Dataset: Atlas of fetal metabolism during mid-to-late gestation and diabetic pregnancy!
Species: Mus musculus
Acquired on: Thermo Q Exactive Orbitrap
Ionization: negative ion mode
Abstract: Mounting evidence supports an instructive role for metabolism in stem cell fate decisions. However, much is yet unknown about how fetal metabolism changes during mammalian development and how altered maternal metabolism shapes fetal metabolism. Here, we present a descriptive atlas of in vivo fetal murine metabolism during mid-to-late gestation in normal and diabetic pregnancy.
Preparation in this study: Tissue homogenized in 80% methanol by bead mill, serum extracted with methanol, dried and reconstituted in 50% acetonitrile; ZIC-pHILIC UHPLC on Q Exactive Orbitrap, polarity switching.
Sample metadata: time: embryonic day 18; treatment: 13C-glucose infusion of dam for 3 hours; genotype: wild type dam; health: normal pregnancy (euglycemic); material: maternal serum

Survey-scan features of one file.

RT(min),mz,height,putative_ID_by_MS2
7.90,73.2305,7.2e5,
7.90,329.5306,6.4e5,
7.90,80.1196,6.0e5,
7.95,291.0821,1.9e8,
7.95,486.0578,5.3e6,
7.95,651.0760,2.4e6,
7.95,973.1239,1.7e6,
7.95,104.0336,1.6e6,
7.95,434.0707,1.6e6,
7.95,329.1853,1.5e6,
7.95,329.0451,1.5e6,
7.95,164.0664,1.5e6,
7.95,145.0363,1.3e6,
7.95,643.5884,9.7e5,
7.95,71.4552,8.1e5,
7.95,816.0945,6.9e5,
7.95,164.0375,6.0e5,
8.00,156.0211,8.2e7,
8.00,643.0872,1.7e7,
8.00,705.0877,2.0e6,
8.00,478.0691,1.8e6,
8.00,496.0418,9.9e5,
8.00,312.9882,9.3e5,
8.00,635.0987,8.8e5,
8.00,957.1459,8.4e5,
8.00,146.0442,8.2e5,
8.00,248.0172,7.9e5,
8.05,313.0514,2.0e8,C8H13N2O11-
8.05,157.0199,1.1e7,
8.05,627.1097,1.0e7,
8.05,497.0420,2.0e6,
8.05,157.5214,8.7e5,
8.05,495.0394,8.3e5,
8.16,174.0867,4.1e6,
8.16,174.0391,2.1e6,
8.16,131.0809,1.4e6,
8.21,343.9930,3.9e6,
8.26,315.0400,9.2e6,
8.26,352.9952,2.9e6,
8.26,356.9906,1.0e6,
8.26,161.0438,7.2e5,
8.26,159.0281,7.2e5,
8.26,175.9932,7.1e5,
8.31,351.9956,1.5e6,
8.37,171.0047,1.3e6,
8.37,224.0219,6.5e5,
8.42,347.9989,2.8e6,
8.42,347.0013,2.8e6,
8.42,233.0765,1.3e6,
8.42,348.9960,9.8e5,
8.42,173.0075,9.6e5,
8.42,172.9963,6.4e5,
8.42,215.0658,6.1e5,
8.47,191.0181,9.1e6,
8.47,209.0288,4.0e6,
8.47,129.0176,3.8e6,
8.47,401.0552,1.7e6,
8.47,419.0658,1.2e6,
8.47,383.0449,1.0e6,
8.47,427.9630,9.6e5,
8.52,239.0152,2.8e6,
8.58,147.0282,6.9e6,
8.63,117.0177,1.3e6,
8.63,353.1475,1.2e6,
8.74,160.0235,6.5e5,
8.79,145.0125,6.6e6,
8.79,101.0227,1.5e6,
8.79,96.9676,1.3e6,
8.79,140.0101,9.1e5,
8.85,193.0338,1.1e6,
8.96,103.0020,8.6e5,
8.96,96.9570,6.9e5,
9.01,96.9679,5.7e7,
9.01,194.9448,4.0e7,
9.01,292.9221,2.1e7,
9.01,176.9343,9.7e6,
9.01,78.9574,5.0e6,
9.01,390.8984,4.4e6,
9.01,512.8198,2.3e6,
9.01,610.7964,1.2e6,
9.01,488.8746,1.2e6,
9.01,414.8438,6.3e5,
9.07,258.9905,1.6e6,
9.07,179.0544,1.5e6,
9.07,356.9669,1.3e6,
9.12,288.0113,6.2e5,
9.17,133.0125,4.5e7,
9.17,134.0158,9.3e6,
9.17,135.0192,4.7e6,
9.17,136.0225,3.7e6,
9.17,190.0341,3.5e6,
9.17,261.0061,9.6e5,
9.22,115.0020,3.3e6,
9.43,411.0276,7.6e5,
9.48,135.0281,7.8e6,
9.48,207.0132,5.0e6,
9.48,315.0398,2.2e6,
9.48,156.0211,1.9e6,
9.48,152.9846,1.1e6,
9.53,313.0514,7.8e6,C8H13N2O11-
9.59,389.0585,7.2e6,
9.59,425.0785,7.6e5,
9.65,605.1392,8.8e5,
9.69,145.0363,1.1e8,
9.69,123.0414,2.4e7,
9.69,329.0285,5.1e6,
9.69,164.0098,3.7e6,
9.69,353.0089,3.0e6,
9.69,72.7705,2.2e6,
9.69,291.0164,1.4e6,
9.69,176.0000,1.3e6,
9.69,291.1430,6.9e5,
9.75,291.0819,1.0e9,
9.75,583.1709,4.7e7,C20H31N4O16-
9.75,143.0808,5.1e6,
9.75,427.9629,3.9e6,
9.75,187.0707,3.7e6,
9.75,123.5431,3.2e6,
9.75,203.0658,2.5e6,
9.75,621.1175,1.8e6,
9.75,247.0921,1.5e6,
9.75,114.0542,1.4e6,
9.75,627.0875,1.4e6,
9.75,272.0643,1.3e6,
9.75,145.0163,1.3e6,
9.75,720.0526,1.2e6,
9.75,273.0723,1.2e6,
9.75,222.4828,1.1e6,
9.75,101.0465,1.1e6,
9.75,144.9890,9.4e5,
9.75,173.0914,8.0e5,
9.75,343.9935,6.9e5,
9.75,201.0864,6.6e5,
9.75,116.0336,6.2e5,
9.75,913.2076,6.1e5,
9.79,291.1348,7.8e6,
9.79,291.2131,5.4e6,
9.79,291.0991,5.4e6,
9.79,291.0336,3.9e6,
9.79,291.0953,3.6e6,
9.79,291.1039,2.0e6,
9.79,145.0549,1.5e6,
9.79,291.1138,1.0e6,
9.79,313.0637,9.2e5,
9.79,145.0301,9.0e5,
9.79,145.5348,8.3e5,
9.79,145.0192,7.5e5,
9.79,88.0384,6.3e5,
9.85,230.9953,9.8e5,
9.85,523.0846,7.1e5,
9.95,605.1538,6.3e5,C20H30N4NaO16-
10.07,96.9679,2.2e6,
10.07,209.0287,7.2e5,
10.18,88.9864,9.9e5,
10.24,254.9803,5.4e6,
10.29,389.0489,2.1e6,
10.46,194.9258,6.3e7,
10.46,96.9584,5.2e7,
10.46,314.8753,1.7e6,
10.46,195.9253,1.0e6,
10.52,216.9079,2.5e6,
10.63,173.0075,7.7e6,
10.63,129.0176,2.4e6,
10.63,174.0108,1.8e6,
10.63,96.9678,1.2e6,
10.63,175.0143,9.5e5,
10.63,130.0209,6.0e5,
10.74,191.0086,6.7e5,
10.80,191.0180,1.2e8,
10.80,194.0281,5.5e6,
10.80,111.0071,3.5e6,
10.80,405.0265,1.8e6,
10.80,406.0299,8.2e5,
10.80,112.0104,7.2e5,
10.80,87.0069,6.0e5,
12.01,145.0964,2.3e7,
12.07,166.0527,9.5e5,
12.07,116.9269,8.5e5,
12.12,313.1843,1.8e6,
12.12,94.9790,1.5e6,
12.12,96.9680,1.1e6,
12.12,185.0891,9.8e5,
12.12,265.0559,9.5e5,
12.55,94.9790,1.4e6,
12.61,173.1027,1.1e7,
12.61,195.0847,1.0e6,
12.61,131.0809,8.5e5,
12.61,369.1961,8.1e5,C12H26N8NaO4-
12.61,347.2143,7.7e5,C12H27N8O4-
13.07,187.1185,7.9e5,
13.07,112.9357,7.5e5,
13.83,238.8905,1.3e6,
14.00,318.8566,9.1e5,
14.29,166.0527,9.7e5,
14.76,166.0527,1.0e6,
14.94,172.9564,6.2e5,
16.06,100.9840,1.3e6,
16.23,94.9790,1.5e6,
16.52,82.9730,7.2e5,
16.57,96.9866,1.6e6,
